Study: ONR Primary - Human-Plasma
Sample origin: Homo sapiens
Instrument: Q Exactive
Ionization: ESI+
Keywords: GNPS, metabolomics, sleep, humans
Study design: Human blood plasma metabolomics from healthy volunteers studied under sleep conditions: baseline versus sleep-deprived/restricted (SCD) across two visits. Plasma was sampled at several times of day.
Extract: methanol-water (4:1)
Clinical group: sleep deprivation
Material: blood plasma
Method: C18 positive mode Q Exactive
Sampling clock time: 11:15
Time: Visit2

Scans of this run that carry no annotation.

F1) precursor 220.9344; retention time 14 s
dominant [50-100%]:
90.977
intermediate [10-50%]:
80.948	82.945	87.977	104.992	159.050	160.054	177.061	178.064
minor [0-10%]:
62.982	133.037	203.039

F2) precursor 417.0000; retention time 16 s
dominant [50-100%]:
381.025
intermediate [10-50%]:
96.922	112.896	199.990
minor [0-10%]:
62.982	80.948	98.919	114.893	191.041	222.868	232.897	255.032	269.048	323.020	337.038	359.044	382.029

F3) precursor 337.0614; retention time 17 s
dominant [50-100%]:
337.061
intermediate [10-50%]:
132.003	175.045	203.076	204.024	279.056
minor [0-10%]:
62.982	80.948	138.052	146.019	160.034	164.029	178.008	189.060	217.056	221.051	221.087	233.051	235.066	247.066	261.045	265.064

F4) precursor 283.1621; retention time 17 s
dominant [50-100%]:
140.068	166.084
intermediate [10-50%]:
283.162
minor [0-10%]:
74.097	150.077	167.087

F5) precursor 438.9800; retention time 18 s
dominant [50-100%]:
403.007
intermediate [10-50%]:
80.948	381.023
minor [0-10%]:
62.982	82.945	96.922	199.990	255.031	323.019	404.010

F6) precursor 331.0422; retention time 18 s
dominant [50-100%]:
56.965	225.054	243.065	287.054
intermediate [10-50%]:
80.948	125.107	142.018	164.023	199.075	217.085	261.075	269.044	305.065
minor [0-10%]:
72.960	96.922	144.033	146.012	172.028	200.023	201.054	231.065	288.057

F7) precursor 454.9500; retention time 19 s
dominant [50-100%]:
396.990
intermediate [10-50%]:
80.948	418.981
minor [0-10%]:
96.922	162.050	164.029	189.205	244.871	397.991	408.980	426.994	454.947

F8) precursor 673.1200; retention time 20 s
dominant [50-100%]:
315.079	337.061
intermediate [10-50%]:
381.025
minor [0-10%]:
199.990	203.077	204.024	217.056	337.102	338.065	359.041

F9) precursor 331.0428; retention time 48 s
dominant [50-100%]:
225.055	243.065	287.055
intermediate [10-50%]:
56.965	199.075	217.085	261.074	269.044	305.064
minor [0-10%]:
72.960	123.091	134.012	142.018	144.033	146.012	162.043	164.022	180.019	201.054	231.066	287.964	288.057

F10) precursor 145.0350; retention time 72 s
dominant [50-100%]:
122.019
intermediate [10-50%]:
84.960	97.008	118.065
minor [0-10%]:
102.970

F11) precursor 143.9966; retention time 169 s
dominant [50-100%]:
84.960	120.023	122.019
intermediate [10-50%]:
97.007	102.970	120.980
minor [0-10%]:
60.958	98.096	102.013	121.966

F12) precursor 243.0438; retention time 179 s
dominant [50-100%]:
197.012
intermediate [10-50%]:
179.001	215.022
minor [0-10%]:
56.965	66.920	105.033	139.022	192.061	198.014	220.028

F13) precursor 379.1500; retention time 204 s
dominant [50-100%]:
379.148
minor [0-10%]:
153.861	167.894	346.813

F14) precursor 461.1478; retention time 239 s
dominant [50-100%]:
415.142
intermediate [10-50%]:
341.105	416.149
minor [0-10%]:
67.952	131.001	149.012	201.761

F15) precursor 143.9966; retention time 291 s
dominant [50-100%]:
79.018	84.960	121.966	122.019
intermediate [10-50%]:
62.929	88.023	97.008	102.970	120.023
minor [0-10%]:
56.965	60.958	70.013	97.028	103.956	120.965	120.981

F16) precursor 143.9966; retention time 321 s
dominant [50-100%]:
79.018	84.960	121.966	122.019
intermediate [10-50%]:
62.929	88.023	97.008	102.970	120.023
minor [0-10%]:
56.965	60.958	70.013	103.956	120.965	120.980

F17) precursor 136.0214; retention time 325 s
dominant [50-100%]:
136.021
minor [0-10%]:
70.942	82.873	91.054	93.070	95.085	107.085	111.969

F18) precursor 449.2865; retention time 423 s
dominant [50-100%]:
449.287
minor [0-10%]:
102.914	134.862	253.875	264.074

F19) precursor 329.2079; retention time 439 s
dominant [50-100%]:
329.209
intermediate [10-50%]:
226.894	264.873
minor [0-10%]:
55.952	81.942	160.072	217.277	321.040

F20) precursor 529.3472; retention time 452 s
dominant [50-100%]:
361.232
intermediate [10-50%]:
231.096	305.168	529.351
minor [0-10%]:
131.047	179.229	328.004

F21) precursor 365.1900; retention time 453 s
dominant [50-100%]:
301.145	319.156
intermediate [10-50%]:
279.103	281.120	283.135	299.130
minor [0-10%]:
70.958	72.937	81.070	90.948	116.963	165.035	297.115	302.147	320.160	324.162	337.166	342.172

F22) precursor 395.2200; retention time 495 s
dominant [50-100%]:
116.972	173.011	174.990	177.006	189.005	331.177	349.187
intermediate [10-50%]:
116.984	131.000	145.016	157.016	158.995	170.995	181.052	185.010	187.026	195.067	199.026	203.021	209.084	313.166	330.179

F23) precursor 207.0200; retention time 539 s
dominant [50-100%]:
115.964
intermediate [10-50%]:
133.974	184.001
minor [0-10%]:
80.948	113.964	116.972	156.991	165.991

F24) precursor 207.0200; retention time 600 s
dominant [50-100%]:
115.964
intermediate [10-50%]:
133.975	184.001
minor [0-10%]:
116.972	156.990	165.991

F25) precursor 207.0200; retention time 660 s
dominant [50-100%]:
115.964
intermediate [10-50%]:
133.974	184.002
minor [0-10%]:
116.972	156.991	165.991

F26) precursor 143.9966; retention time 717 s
dominant [50-100%]:
79.018	84.960	88.023	121.966	122.019
intermediate [10-50%]:
56.965	60.958	62.929	70.013	102.970	120.023	120.965
minor [0-10%]:
61.928	81.014	97.007	97.028	103.955	116.972	118.967	119.968	120.980	134.012
